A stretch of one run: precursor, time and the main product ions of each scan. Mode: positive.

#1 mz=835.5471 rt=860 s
{"mzs": [266.008, 570.637, 690.688, 737.666, 592.682, 689.859],
 "intensities": [100, 53, 17, 10, 6, 3]}

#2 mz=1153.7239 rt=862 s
{"mzs": [1153.732, 950.682, 259.160, 800.355, 1093.367, 894.605, 474.005, 690.560, 968.746, 1048.953, 1071.703, 879.597, 811.176, 658.390, 746.419, 949.936, 853.174, 1037.212],
 "intensities": [100, 26, 21, 21, 18, 18, 17, 16, 16, 15, 14, 14, 13, 13, 13, 13, 12, 12]}

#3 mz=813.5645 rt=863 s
{"mzs": [739.548, 796.606, 701.685, 754.727, 755.572, 753.633, 731.385, 476.797, 795.847, 208.003, 309.359, 697.529, 712.677, 728.471, 571.464, 311.372, 750.539, 383.357],
 "intensities": [100, 71, 42, 36, 29, 29, 27, 22, 21, 19, 18, 17, 17, 17, 16, 16, 16, 15]}

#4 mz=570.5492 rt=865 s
{"mzs": [272.290, 225.193, 254.297, 328.280, 149.098, 135.165, 121.012, 207.251, 123.099, 153.148, 553.495, 271.318, 514.565, 151.193, 137.087, 125.139, 552.696, 139.122],
 "intensities": [100, 50, 21, 14, 10, 9, 5, 5, 5, 5, 5, 4, 4, 3, 3, 3, 3, 3]}

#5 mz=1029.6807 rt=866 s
{"mzs": [947.411, 961.580, 948.160, 984.050, 971.543, 1011.859, 1027.729, 772.604, 881.282, 879.386, 505.440, 848.199, 972.582, 998.414, 676.399, 985.615, 684.071, 1002.468],
 "intensities": [100, 93, 36, 34, 32, 24, 21, 17, 16, 15, 14, 14, 14, 13, 13, 12, 12, 12]}

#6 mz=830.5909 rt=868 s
{"mzs": [787.531, 771.838, 689.457, 645.680, 570.740, 794.392, 772.700, 749.308, 771.063, 266.079, 743.685, 748.209, 548.477, 744.635, 571.573, 669.639, 685.913, 266.957],
 "intensities": [100, 91, 86, 75, 71, 67, 66, 64, 57, 56, 55, 47, 47, 47, 45, 43, 39, 38]}

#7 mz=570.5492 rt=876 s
{"mzs": [272.331, 553.479, 225.279, 328.282, 371.374, 496.598, 254.888, 254.285, 552.562, 207.076, 513.222, 135.080, 484.491, 121.121, 554.122, 485.140, 510.805, 243.244],
 "intensities": [100, 67, 37, 22, 17, 14, 12, 12, 10, 9, 7, 7, 7, 7, 6, 5, 5, 5]}

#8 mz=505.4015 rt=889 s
{"mzs": [487.224, 488.594, 496.917, 423.048, 329.378, 287.104, 448.519, 398.484, 469.250, 418.271, 467.327, 272.777, 370.950, 429.338, 355.089, 498.391, 362.265, 445.335],
 "intensities": [100, 65, 64, 30, 25, 18, 18, 12, 11, 11, 10, 9, 8, 8, 7, 7, 7, 7]}

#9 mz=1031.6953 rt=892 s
{"mzs": [971.398, 841.434, 613.888, 990.352, 868.981, 1014.835, 787.531, 973.926, 390.226, 913.312, 996.448, 901.722, 1014.045, 853.546, 615.602, 414.954, 506.359, 830.821],
 "intensities": [100, 38, 29, 29, 22, 21, 19, 18, 18, 15, 14, 13, 13, 12, 12, 10, 10, 9]}

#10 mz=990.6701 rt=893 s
{"mzs": [637.240, 692.707, 471.200, 636.592, 693.400, 749.122, 583.335, 527.288, 635.613, 563.250, 748.007, 691.418, 731.425, 695.555, 675.424, 619.345, 805.347, 639.460],
 "intensities": [100, 54, 38, 35, 32, 29, 29, 20, 10, 8, 8, 7, 7, 7, 6, 6, 5, 4]}

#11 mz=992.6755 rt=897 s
{"mzs": [638.354, 694.482, 637.493, 639.236, 693.615, 695.352, 584.388, 750.356, 751.330, 472.208, 636.730, 585.356, 471.256, 749.408, 528.199, 473.233, 692.628, 733.449],
 "intensities": [100, 81, 79, 68, 60, 47, 37, 37, 24, 23, 23, 22, 22, 20, 19, 19, 13, 11]}

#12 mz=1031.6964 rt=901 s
{"mzs": [971.218, 950.502, 255.216, 995.372, 700.312, 722.187, 462.991, 765.559, 665.355, 699.273, 775.514, 549.100, 973.205, 1013.704, 657.177, 880.697, 948.877, 1001.711],
 "intensities": [100, 75, 47, 42, 36, 32, 32, 31, 30, 30, 28, 26, 26, 25, 25, 24, 24, 23]}

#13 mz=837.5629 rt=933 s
{"mzs": [652.554, 585.880, 694.052, 819.658, 779.666, 777.620, 750.697, 406.288, 794.688, 501.488, 818.977, 237.160, 545.508, 769.605, 808.540, 311.351, 535.406, 731.514],
 "intensities": [100, 17, 15, 14, 13, 13, 13, 10, 10, 9, 9, 9, 9, 8, 7, 7, 7, 7]}

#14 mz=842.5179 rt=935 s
{"mzs": [266.002, 577.551, 697.522, 744.589, 599.598, 264.947],
 "intensities": [100, 57, 23, 12, 5, 2]}

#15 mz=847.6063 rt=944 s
{"mzs": [829.771, 828.628, 662.666, 735.564, 459.198, 789.683, 505.403, 509.360, 787.778, 506.445, 746.771, 521.546, 766.258, 559.523, 604.504, 765.120, 603.313, 726.459],
 "intensities": [100, 78, 70, 67, 66, 58, 48, 39, 37, 35, 32, 28, 26, 25, 23, 23, 22, 22]}

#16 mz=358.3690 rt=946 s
{"mzs": [340.391, 339.418, 341.163, 106.117, 253.198, 283.345, 210.096, 298.134, 107.127],
 "intensities": [100, 42, 8, 7, 6, 4, 4, 3, 3]}

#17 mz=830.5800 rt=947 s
{"mzs": [743.492, 812.878, 570.585, 814.846, 745.408, 813.711, 588.384, 645.637, 748.150, 811.794, 704.632, 434.147, 198.915, 266.129, 744.468, 668.724, 687.071, 666.432],
 "intensities": [100, 45, 36, 26, 24, 18, 18, 17, 15, 15, 14, 14, 13, 12, 12, 12, 11, 9]}

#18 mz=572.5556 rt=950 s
{"mzs": [273.338, 225.176, 226.229, 255.322, 274.306, 254.311, 135.095, 497.577, 498.566, 123.145, 122.156, 227.269, 136.151, 137.099, 150.174, 121.042, 158.189, 149.146],
 "intensities": [100, 44, 41, 22, 21, 19, 15, 14, 8, 8, 8, 7, 6, 6, 6, 6, 6, 6]}

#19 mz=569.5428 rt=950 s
{"mzs": [271.250, 225.157, 253.306, 327.380, 495.513, 135.107, 151.144, 163.158, 123.086, 149.033, 125.088, 121.048, 137.109, 429.410, 207.208, 513.596, 551.306, 165.151],
 "intensities": [100, 38, 21, 12, 10, 9, 5, 5, 4, 4, 4, 3, 2, 2, 2, 2, 2, 2]}

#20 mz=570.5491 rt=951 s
{"mzs": [272.277, 225.174, 273.255, 254.258, 226.188, 328.285, 135.035, 497.564, 137.072, 496.460, 255.256, 149.065, 329.379, 123.099, 121.024, 207.194, 151.192, 172.188],
 "intensities": [100, 42, 38, 21, 13, 13, 11, 8, 8, 8, 7, 7, 6, 6, 5, 5, 4, 4]}

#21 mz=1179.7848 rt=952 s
{"mzs": [1136.574, 874.595, 591.976, 903.577, 895.812, 825.558, 1017.487, 590.730, 896.470, 789.467, 917.527, 259.132, 863.197, 826.394, 287.989, 873.813, 864.520, 1122.879],
 "intensities": [100, 93, 75, 61, 51, 50, 45, 36, 34, 33, 28, 23, 22, 20, 20, 19, 19, 18]}

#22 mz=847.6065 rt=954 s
{"mzs": [282.997, 662.808, 829.583, 789.564, 542.314, 723.339, 787.231, 283.893, 387.474, 604.871, 509.325, 221.943, 648.521, 561.017, 703.256, 486.434, 586.521, 627.751],
 "intensities": [100, 91, 90, 86, 55, 52, 48, 46, 44, 36, 35, 34, 32, 26, 23, 21, 20, 19]}

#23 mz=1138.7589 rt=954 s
{"mzs": [563.229, 731.416, 675.355, 619.292, 219.175, 787.479, 843.542, 874.540, 286.991, 415.176, 471.239, 729.302, 527.301, 711.288, 823.417, 205.124, 899.615, 163.113],
 "intensities": [100, 90, 81, 70, 45, 38, 34, 27, 17, 16, 9, 9, 9, 8, 7, 6, 6, 5]}

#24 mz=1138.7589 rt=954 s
{"mzs": [729.159, 731.442, 841.263, 785.405, 675.409, 784.591, 563.266, 619.357, 897.329, 727.607, 787.560, 843.647, 839.747, 840.365, 896.494, 783.134, 874.591, 895.561],
 "intensities": [100, 72, 71, 64, 54, 49, 32, 32, 23, 16, 15, 14, 11, 9, 6, 5, 5, 5]}

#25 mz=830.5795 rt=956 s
{"mzs": [772.725, 570.635, 743.432, 812.504, 744.480, 565.427, 756.509, 813.286, 794.168, 541.335, 795.051, 745.532, 786.846, 184.154, 771.585, 655.217, 266.096, 545.419],
 "intensities": [100, 98, 86, 47, 33, 23, 22, 21, 21, 19, 18, 16, 14, 13, 13, 10, 9, 9]}

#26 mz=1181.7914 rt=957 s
{"mzs": [819.695, 874.657, 921.607, 1181.806, 511.340, 1121.667, 1119.316, 1124.590, 1145.478, 875.656, 1082.515, 1061.534, 825.686, 1071.773, 1107.787, 929.750, 383.268, 873.482],
 "intensities": [100, 88, 81, 65, 55, 48, 44, 37, 33, 33, 30, 27, 27, 25, 24, 24, 23, 23]}

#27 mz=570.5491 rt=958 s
{"mzs": [272.278, 225.209, 254.314, 496.658, 570.548, 328.377, 135.105, 149.161, 123.074, 125.097, 172.224, 143.124],
 "intensities": [100, 39, 17, 9, 8, 8, 7, 7, 6, 4, 3, 2]}

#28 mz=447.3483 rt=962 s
{"mzs": [141.106, 290.118, 289.010, 142.131, 99.101, 308.289, 307.253, 86.095, 150.006, 149.019, 429.406, 167.092, 224.199],
 "intensities": [100, 92, 71, 47, 34, 22, 18, 14, 12, 12, 4, 3, 2]}

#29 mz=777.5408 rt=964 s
{"mzs": [207.999, 570.550, 120.967, 592.532, 110.022, 184.074, 225.222],
 "intensities": [100, 28, 13, 11, 3, 2, 2]}

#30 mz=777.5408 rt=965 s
{"mzs": [207.984, 690.514, 570.604, 592.578, 679.669, 717.528, 610.579, 718.536, 716.555, 461.434, 569.916, 571.294, 184.097, 535.400, 506.247],
 "intensities": [100, 83, 71, 34, 30, 9, 6, 5, 5, 4, 3, 3, 3, 3, 2]}

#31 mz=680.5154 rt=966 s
{"mzs": [184.074, 185.078, 186.078],
 "intensities": [100, 28, 13]}

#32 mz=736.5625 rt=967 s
{"mzs": [595.491, 718.487, 719.510, 678.517, 677.468, 184.046, 551.436, 570.726, 340.387, 676.484, 339.312, 692.919, 706.262, 701.693, 700.664, 495.446, 703.597, 596.147],
 "intensities": [100, 35, 15, 10, 9, 8, 8, 5, 4, 3, 3, 3, 2, 2, 2, 2, 2, 2]}

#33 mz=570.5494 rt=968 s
{"mzs": [272.327, 225.201, 254.268, 328.350, 135.131, 149.171, 163.213, 207.207, 151.105, 172.216, 137.148, 121.043, 124.990, 153.149, 283.351],
 "intensities": [100, 47, 20, 12, 7, 7, 4, 4, 4, 4, 4, 4, 3, 3, 2]}

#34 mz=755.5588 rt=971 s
{"mzs": [570.549, 184.074, 638.455, 514.459, 272.297, 185.078, 225.221, 95.086, 755.570, 299.258, 359.329, 346.333, 135.117, 109.101, 121.101, 697.525],
 "intensities": [100, 60, 10, 10, 8, 8, 7, 6, 5, 4, 4, 4, 4, 3, 3, 3]}

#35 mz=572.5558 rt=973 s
{"mzs": [272.296, 273.280, 226.169, 225.149, 274.280, 255.311, 329.388, 497.570, 328.315, 136.079, 135.100, 498.656, 123.084, 149.160, 137.115, 158.161, 121.031, 151.111],
 "intensities": [100, 96, 43, 42, 28, 26, 13, 13, 11, 11, 10, 9, 9, 8, 6, 6, 6, 5]}

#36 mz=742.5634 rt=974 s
{"mzs": [184.022, 618.510, 683.606, 724.542, 725.445, 570.558, 463.396, 487.439, 697.394, 612.673, 435.246, 661.307, 687.251, 557.712, 500.519, 684.509, 392.170, 644.537],
 "intensities": [100, 84, 26, 25, 13, 13, 10, 9, 9, 9, 7, 7, 7, 6, 5, 5, 5, 5]}

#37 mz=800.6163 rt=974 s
{"mzs": [712.491, 617.455, 713.494, 146.982, 184.074, 595.475, 470.268, 460.255, 461.257, 741.463, 340.293, 459.249, 723.319, 616.500, 688.484, 649.516, 623.057, 650.837],
 "intensities": [100, 92, 88, 53, 18, 17, 16, 15, 13, 11, 8, 6, 6, 5, 5, 5, 5, 5]}

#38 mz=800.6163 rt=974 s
{"mzs": [741.474, 712.541, 713.502, 617.476, 461.251, 460.248, 740.636, 459.261, 570.576, 511.321, 782.640, 781.762, 231.087, 646.591, 462.120, 742.453],
 "intensities": [100, 73, 54, 15, 14, 13, 13, 9, 6, 4, 4, 3, 3, 2, 2, 2]}

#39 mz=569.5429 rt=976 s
{"mzs": [569.543, 225.221, 109.101, 95.086, 271.290, 564.952, 122.953, 513.378, 408.674, 556.293, 123.117, 133.022, 325.745, 167.063, 552.716, 140.164],
 "intensities": [100, 17, 10, 10, 6, 6, 6, 6, 5, 5, 5, 5, 5, 5, 5, 4]}

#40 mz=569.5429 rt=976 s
{"mzs": [271.276, 225.161, 272.259, 149.164, 135.070, 495.454, 153.148, 159.132, 123.138, 121.080, 513.490, 289.202, 551.599, 496.603, 309.378, 165.209, 291.319, 487.299],
 "intensities": [100, 60, 35, 12, 11, 10, 8, 7, 7, 5, 4, 4, 4, 4, 3, 3, 3, 2]}

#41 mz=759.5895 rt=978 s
{"mzs": [697.943, 700.573, 281.203, 701.446, 421.519, 681.840, 730.710, 572.682, 319.196, 209.147, 699.631, 491.364, 195.172, 574.528, 683.674, 393.322, 282.104, 618.583],
 "intensities": [100, 92, 70, 46, 33, 31, 30, 29, 24, 22, 20, 18, 16, 14, 9, 9, 9, 8]}

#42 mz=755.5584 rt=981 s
{"mzs": [184.074, 570.549, 185.077, 225.223, 272.300, 346.338, 109.102, 397.215, 480.888, 150.956, 306.039, 678.098, 125.000, 586.081, 376.147, 377.327, 250.197, 267.239],
 "intensities": [100, 59, 16, 6, 5, 5, 3, 3, 3, 3, 3, 3, 3, 3, 3, 3, 3, 3]}

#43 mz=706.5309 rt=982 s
{"mzs": [184.074, 185.077, 186.078],
 "intensities": [100, 27, 12]}

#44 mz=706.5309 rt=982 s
{"mzs": [184.053, 185.054, 186.050],
 "intensities": [100, 30, 15]}

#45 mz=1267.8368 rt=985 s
{"mzs": [1193.924, 1164.012, 1192.018, 1249.895, 1097.629, 913.858, 726.843, 727.665, 985.669, 899.939, 1019.918, 1221.232, 599.856, 1235.188, 817.522, 581.455, 1061.525, 949.763],
 "intensities": [100, 44, 42, 36, 29, 27, 24, 22, 22, 21, 17, 16, 16, 16, 15, 15, 15, 13]}

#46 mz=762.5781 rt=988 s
{"mzs": [621.524, 184.066, 577.661, 550.436, 704.722, 762.580, 452.375, 703.481, 579.600, 476.354, 744.655, 726.607, 519.274, 563.715, 455.392, 442.407, 639.619, 554.426],
 "intensities": [100, 26, 20, 12, 12, 9, 8, 7, 5, 4, 4, 4, 4, 3, 3, 3, 3, 3]}

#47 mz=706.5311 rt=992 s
{"mzs": [184.074, 185.078, 186.078],
 "intensities": [100, 27, 12]}

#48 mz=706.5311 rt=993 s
{"mzs": [184.001, 185.007, 185.973, 565.485],
 "intensities": [100, 29, 14, 2]}

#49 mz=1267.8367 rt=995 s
{"mzs": [1210.370, 1192.032, 1211.977, 1210.993, 1153.710, 1207.722, 1135.290, 1185.746, 941.607, 975.408, 474.392, 1224.118, 813.772, 897.850, 1097.864, 1075.831, 1183.243, 937.554],
 "intensities": [100, 89, 86, 75, 65, 62, 59, 50, 47, 45, 34, 33, 32, 30, 29, 28, 27, 27]}

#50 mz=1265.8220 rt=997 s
{"mzs": [1053.595, 1054.845, 1222.002, 986.758, 1151.910, 1234.158, 1190.229, 921.603, 1096.015, 1039.765, 929.757, 1052.333, 1247.980, 1095.259, 953.659, 864.138, 1191.789, 1121.843],
 "intensities": [100, 87, 50, 42, 40, 36, 27, 23, 22, 22, 22, 22, 22, 22, 20, 18, 17, 17]}

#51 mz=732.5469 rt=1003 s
{"mzs": [184.005, 185.038, 186.025],
 "intensities": [100, 33, 12]}

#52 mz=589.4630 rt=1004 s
{"mzs": [313.204, 531.499, 530.796, 265.304, 339.376, 515.615, 251.292, 325.268, 571.339, 327.220, 493.495, 572.544, 287.302, 367.179, 267.308, 347.277, 135.092, 273.235],
 "intensities": [100, 36, 14, 13, 10, 10, 8, 8, 7, 7, 5, 5, 5, 4, 4, 4, 3, 3]}

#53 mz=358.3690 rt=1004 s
{"mzs": [266.222, 246.254, 283.227, 315.258, 150.029, 269.324, 284.178, 323.239, 265.196, 299.293, 112.931, 213.131],
 "intensities": [100, 31, 29, 28, 27, 19, 18, 18, 17, 12, 10, 9]}

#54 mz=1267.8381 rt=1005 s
{"mzs": [1267.847, 1097.563, 1041.700, 1153.904, 1185.672, 985.663, 1209.615, 931.709, 1207.966, 727.469, 1223.032, 905.720, 1229.712, 787.712, 1098.969, 966.291, 940.936, 1152.456],
 "intensities": [100, 48, 46, 33, 32, 28, 27, 21, 17, 17, 16, 15, 14, 14, 14, 13, 12, 11]}

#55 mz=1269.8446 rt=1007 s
{"mzs": [1041.434, 986.584, 1042.609, 1099.032, 1209.818, 1213.949, 637.448, 1184.455, 1154.511, 1097.817, 1149.483, 1013.572, 1099.739, 1201.730, 876.961, 1196.538, 528.189, 819.639],
 "intensities": [100, 74, 54, 44, 37, 32, 24, 22, 22, 20, 17, 17, 16, 16, 16, 15, 15, 15]}

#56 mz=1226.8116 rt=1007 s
{"mzs": [1153.619, 1097.744, 1041.507, 1097.060, 1152.347, 985.761, 931.650, 875.660, 985.156, 1040.173, 1154.597],
 "intensities": [100, 48, 33, 24, 10, 5, 4, 3, 2, 2, 2]}

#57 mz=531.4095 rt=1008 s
{"mzs": [345.251, 273.198, 291.164, 513.437, 111.103, 167.137, 185.183, 125.143, 122.977, 512.599],
 "intensities": [100, 40, 31, 26, 10, 5, 4, 3, 3, 3]}

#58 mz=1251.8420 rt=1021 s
{"mzs": [587.357, 583.246, 835.126, 1207.812, 819.509, 636.390, 1165.813, 899.870, 882.623, 630.804, 1219.204, 1233.552, 415.367, 1151.643, 903.828, 644.451, 1222.104, 885.526],
 "intensities": [100, 66, 48, 46, 40, 35, 28, 28, 26, 23, 23, 21, 19, 17, 16, 14, 13, 13]}

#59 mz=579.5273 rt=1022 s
{"mzs": [266.219, 265.219, 240.224, 239.144, 267.287, 238.206, 135.038, 504.540, 248.211, 237.256, 137.084, 322.346, 323.285, 151.132, 136.111, 247.206, 166.060, 121.131],
 "intensities": [100, 96, 42, 41, 40, 25, 22, 19, 19, 19, 17, 14, 12, 12, 11, 10, 10, 9]}

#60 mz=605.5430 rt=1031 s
{"mzs": [265.212, 266.241, 530.466, 247.227, 322.288, 267.225, 321.251, 248.209, 135.047, 149.081, 531.482, 165.086, 136.068, 177.160, 150.106, 323.285, 163.115, 151.127],
 "intensities": [100, 85, 28, 22, 21, 17, 17, 14, 13, 9, 8, 7, 6, 6, 5, 5, 5, 4]}

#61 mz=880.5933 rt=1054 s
{"mzs": [793.516, 740.572, 820.608, 798.522, 863.156, 822.459, 596.260, 739.688, 821.437],
 "intensities": [100, 17, 17, 12, 5, 2, 2, 2, 2]}

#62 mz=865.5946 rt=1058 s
{"mzs": [680.721, 780.723, 679.858, 848.003, 582.384, 806.793, 783.609, 785.524, 807.643, 817.945, 740.729, 775.603, 805.638, 681.643, 600.243, 778.793, 720.576, 688.002],
 "intensities": [100, 37, 34, 26, 19, 17, 15, 12, 10, 9, 9, 8, 7, 7, 7, 6, 6, 6]}

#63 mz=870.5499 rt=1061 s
{"mzs": [266.005, 605.553, 168.027, 120.967, 627.535, 265.254, 95.086],
 "intensities": [100, 26, 21, 9, 5, 2, 2]}

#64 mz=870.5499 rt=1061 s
{"mzs": [266.001, 605.604, 725.535, 772.628, 627.567],
 "intensities": [100, 57, 23, 16, 7]}

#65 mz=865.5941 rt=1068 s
{"mzs": [680.702, 780.677, 778.716, 720.589, 805.725, 658.423, 822.062, 807.490, 580.492, 508.327, 679.581, 767.883, 783.592, 581.292, 560.352, 847.349, 666.950, 567.366],
 "intensities": [100, 24, 10, 10, 7, 6, 6, 6, 5, 5, 5, 5, 5, 4, 4, 4, 4, 3]}

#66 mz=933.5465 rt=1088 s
{"mzs": [286.914, 649.254, 915.680, 669.557, 487.296, 268.941],
 "intensities": [100, 10, 4, 3, 3, 2]}

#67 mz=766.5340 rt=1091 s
{"mzs": [707.511, 625.587, 583.529, 624.730, 749.486, 623.579, 184.059],
 "intensities": [100, 93, 20, 18, 11, 9, 3]}

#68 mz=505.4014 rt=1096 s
{"mzs": [487.496, 488.418, 497.235, 445.327, 486.585, 362.199, 263.273, 311.356, 265.327, 452.214, 295.208, 424.260, 161.175, 382.459, 221.165, 417.324, 353.168, 418.283],
 "intensities": [100, 59, 30, 20, 15, 14, 12, 11, 11, 11, 11, 10, 9, 9, 8, 8, 7, 7]}

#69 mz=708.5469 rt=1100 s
{"mzs": [184.074, 185.078, 186.078],
 "intensities": [100, 26, 12]}

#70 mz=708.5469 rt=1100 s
{"mzs": [184.044, 185.047, 186.048],
 "intensities": [100, 30, 11]}

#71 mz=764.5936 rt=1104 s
{"mzs": [184.074, 623.505, 104.107, 339.289, 95.086, 121.101, 746.549, 393.802, 621.385, 119.085, 470.713, 123.116, 238.278, 442.666, 324.004, 370.057, 145.143, 93.070],
 "intensities": [100, 25, 22, 12, 5, 4, 3, 3, 3, 3, 3, 3, 3, 3, 3, 3, 3, 2]}

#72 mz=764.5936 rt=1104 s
{"mzs": [623.561, 706.550, 746.742, 184.111, 579.572, 624.313],
 "intensities": [100, 50, 24, 11, 6, 4]}

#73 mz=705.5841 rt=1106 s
{"mzs": [184.074, 185.078, 186.079],
 "intensities": [100, 28, 10]}

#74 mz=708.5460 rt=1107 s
{"mzs": [184.074, 185.078, 186.078],
 "intensities": [100, 27, 12]}

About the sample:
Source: Homo sapiens
Mass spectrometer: LTQ Orbitrap Velos
Preparation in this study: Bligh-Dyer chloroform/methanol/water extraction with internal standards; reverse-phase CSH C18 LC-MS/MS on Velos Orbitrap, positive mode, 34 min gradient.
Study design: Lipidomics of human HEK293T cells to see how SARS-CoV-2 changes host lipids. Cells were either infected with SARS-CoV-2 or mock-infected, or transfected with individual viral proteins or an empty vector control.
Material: cells
Strain: HEK293T
Treatment: viral protein NSP9 plasmid
Time: 48 h
Study: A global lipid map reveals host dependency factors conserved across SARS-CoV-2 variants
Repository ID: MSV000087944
